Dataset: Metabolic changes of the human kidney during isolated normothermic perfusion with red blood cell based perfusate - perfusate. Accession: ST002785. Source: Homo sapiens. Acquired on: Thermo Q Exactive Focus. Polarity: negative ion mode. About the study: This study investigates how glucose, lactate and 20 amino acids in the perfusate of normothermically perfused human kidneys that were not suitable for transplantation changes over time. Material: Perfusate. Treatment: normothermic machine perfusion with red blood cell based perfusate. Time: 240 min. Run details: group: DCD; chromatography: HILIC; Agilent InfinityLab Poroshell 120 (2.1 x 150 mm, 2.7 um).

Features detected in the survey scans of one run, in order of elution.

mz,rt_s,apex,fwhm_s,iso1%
187.097,910,2.9e4,139,-
196.903,910,2.7e4,7,-
98.967,912,4.2e4,15,-
175.020,912,1.7e5,5,-
78.959,912,1.2e5,4,-
78.958,915,2.0e5,11,-
125.900,915,3.2e4,8,-
175.004,916,3.0e4,3,-
196.903,918,2.8e4,3,-
96.977,919,8.4e4,37,-
115.007,920,2.1e5,14,-
174.899,920,4.5e4,5,-
76.970,921,6.6e4,6,-
175.005,921,3.4e4,13,-
78.958,921,1.9e5,6,-
174.893,922,1.6e5,10,-
125.900,922,4.0e4,9,-
274.915,924,2.9e4,7,-
174.907,925,3.4e4,6,-
78.958,926,2.0e5,11,-
116.071,926,5.2e4,322,-
125.900,926,3.8e4,4,-
76.970,927,6.5e4,8,-
130.060,927,2.8e4,5,-
174.897,929,6.5e4,3,-
196.903,929,3.0e4,7,-
156.895,930,2.9e4,32,-
78.958,930,1.8e5,4,-
105.019,931,1.4e5,59,-
174.899,931,5.1e4,24,-
175.006,932,2.9e4,9,-
78.958,933,1.8e5,4,-
174.907,933,3.4e4,25,-
125.900,933,3.5e4,7,-
196.903,933,3.3e4,5,-
175.019,934,1.8e5,8,-
78.958,935,1.9e5,5,-
292.892,935,8.3e4,224,-
92.034,935,2.4e5,28,-
125.900,937,3.5e4,8,-
393.877,939,2.8e4,6,-
78.958,939,1.8e5,9,-
125.900,942,3.5e4,5,-
111.009,942,6.1e4,55,-
119.069,943,5.3e4,8,-
174.893,944,1.6e5,4,-
118.999,944,4.6e4,6,-
113.024,944,3.5e4,11,-
76.970,945,5.3e4,2,-
119.070,945,5.0e4,10,-
115.007,946,2.2e5,23,-
293.176,946,2.9e4,4,-
76.970,946,5.4e4,1,-
228.009,946,3.0e4,7,-
130.060,947,3.1e4,4,-
175.019,947,1.6e5,5,-
88.988,948,1.5e5,103,-
76.970,948,6.1e4,2,-
175.005,948,3.9e4,16,-
78.958,949,1.7e5,13,-
76.970,950,6.3e4,4,-
136.991,952,6.0e4,38,-
145.050,953,3.1e4,26,-
256.871,954,5.9e4,346,-
78.958,955,1.7e5,9,-
131.082,956,2.7e5,26,6
174.893,956,1.5e5,2,-
85.029,956,4.9e4,222,-
174.899,957,5.2e4,6,-
174.907,957,3.5e4,17,-
156.895,957,2.8e4,19,-
76.970,958,6.4e4,6,-
175.019,959,1.6e5,8,-
173.104,959,1.4e5,25,-
174.892,959,1.0e5,2,-
119.069,959,5.2e4,8,-
236.971,959,3.5e4,19,-
78.958,960,1.8e5,9,-
119.070,960,4.5e4,8,-
174.899,961,4.9e4,5,-
125.900,962,3.6e4,18,-
196.903,962,4.2e4,27,-
183.130,963,1.7e5,23,-
174.898,963,6.4e4,4,-
445.034,963,3.0e4,7,-
78.958,964,1.6e5,9,-
140.120,964,6.1e4,20,-
175.006,964,3.2e4,10,-
78.958,965,1.8e5,4,-
140.986,965,8.2e4,155,-
92.034,966,2.4e5,20,-
250.145,966,5.5e4,570,-
196.903,966,5.3e4,10,-
174.895,966,1.6e5,15,-
125.900,966,3.6e4,4,-
78.958,966,1.5e5,2,-
174.893,967,1.4e5,3,-
101.024,967,1.2e5,256,-
174.899,968,4.7e4,1,-
125.900,968,3.0e4,2,-
130.060,968,3.0e4,3,-
175.017,968,1.6e5,8,-
96.977,968,8.7e4,33,-
119.069,968,5.5e4,11,-
122.025,968,4.0e4,233,-
272.882,968,3.9e4,1,-
125.900,971,3.9e4,3,-
78.958,972,1.7e5,5,-
76.970,972,6.5e4,12,-
125.900,972,3.3e4,3,-
175.019,974,1.6e5,9,-
174.899,974,4.9e4,6,-
76.970,976,6.4e4,10,-
78.958,976,1.5e5,10,-
174.894,976,1.5e5,3,-
119.000,976,5.1e4,3,-
125.900,977,3.0e4,6,-
119.069,977,5.2e4,2,-
174.908,978,3.2e4,11,-
115.007,979,2.0e5,38,-
174.895,979,1.6e5,6,-
78.958,979,1.7e5,7,-
146.101,980,8.4e4,29,-
125.900,980,3.8e4,4,-
111.009,981,6.2e4,30,-
130.060,981,3.3e4,10,-
125.900,982,3.8e4,4,-
175.005,982,2.8e4,20,-
235.973,983,2.1e5,352,-
78.958,983,1.7e5,8,-
156.894,983,2.9e4,10,-
175.016,984,1.3e5,2,-
151.026,985,3.0e4,10,-
130.060,986,3.0e4,3,-
118.999,987,4.8e4,1,-
119.069,987,4.4e4,9,-
115.007,987,1.8e5,2,-
174.893,987,1.4e5,6,-
76.970,987,6.9e4,7,-
78.958,988,1.5e5,4,-
175.020,988,1.2e5,3,-
125.900,989,3.1e4,5,-
119.069,989,5.2e4,3,-
76.970,990,6.6e4,3,-
174.895,991,1.5e5,2,-
119.001,991,5.0e4,2,-
119.071,991,4.2e4,3,-
130.060,991,2.8e4,3,-
78.958,991,1.5e5,10,-
175.017,992,1.5e5,5,-
125.900,993,3.5e4,5,-
174.893,993,1.4e5,4,-
175.021,994,6.4e4,2,-
151.040,995,3.9e4,434,-
174.909,996,3.0e4,3,-
78.958,996,1.5e5,10,-
118.999,996,5.0e4,5,-
228.009,996,3.0e4,16,-
130.060,997,3.4e4,8,-
119.000,998,5.1e4,3,-
117.056,998,4.0e4,165,-
174.895,999,1.5e5,5,-
156.894,1000,2.7e4,11,-
175.019,1000,1.5e5,9,-
76.970,1001,7.0e4,8,-
174.896,1002,1.4e5,4,-
125.900,1002,3.8e4,9,-
130.060,1002,3.0e4,5,-
78.958,1003,1.5e5,8,-
125.900,1004,3.5e4,3,-
174.894,1005,1.5e5,4,-
76.970,1005,5.6e4,2,-
175.020,1006,1.3e5,4,-
78.958,1007,1.4e5,6,-
119.070,1007,4.6e4,4,-
174.906,1008,3.4e4,4,-
113.024,1008,3.0e4,24,-
115.007,1010,2.0e5,31,-
125.900,1010,3.7e4,11,-
78.958,1010,1.5e5,3,-
175.018,1010,1.5e5,7,-
118.999,1012,5.3e4,10,-
78.958,1012,1.5e5,7,-
76.970,1012,6.4e4,14,-
130.060,1012,3.0e4,8,-
175.020,1013,1.4e5,2,-
156.894,1013,2.9e4,3,-
175.018,1014,1.5e5,2,-
119.069,1014,5.6e4,3,-
174.892,1014,1.2e5,2,-
78.958,1017,1.6e5,6,-
125.900,1017,3.7e4,3,-
119.000,1018,5.2e4,4,-
228.009,1019,2.9e4,15,-
78.958,1019,1.4e5,3,-
174.907,1019,3.4e4,9,-
125.900,1020,3.5e4,3,-
92.034,1021,2.5e5,56,-
115.007,1021,1.9e5,3,-
175.015,1021,3.8e4,2,-
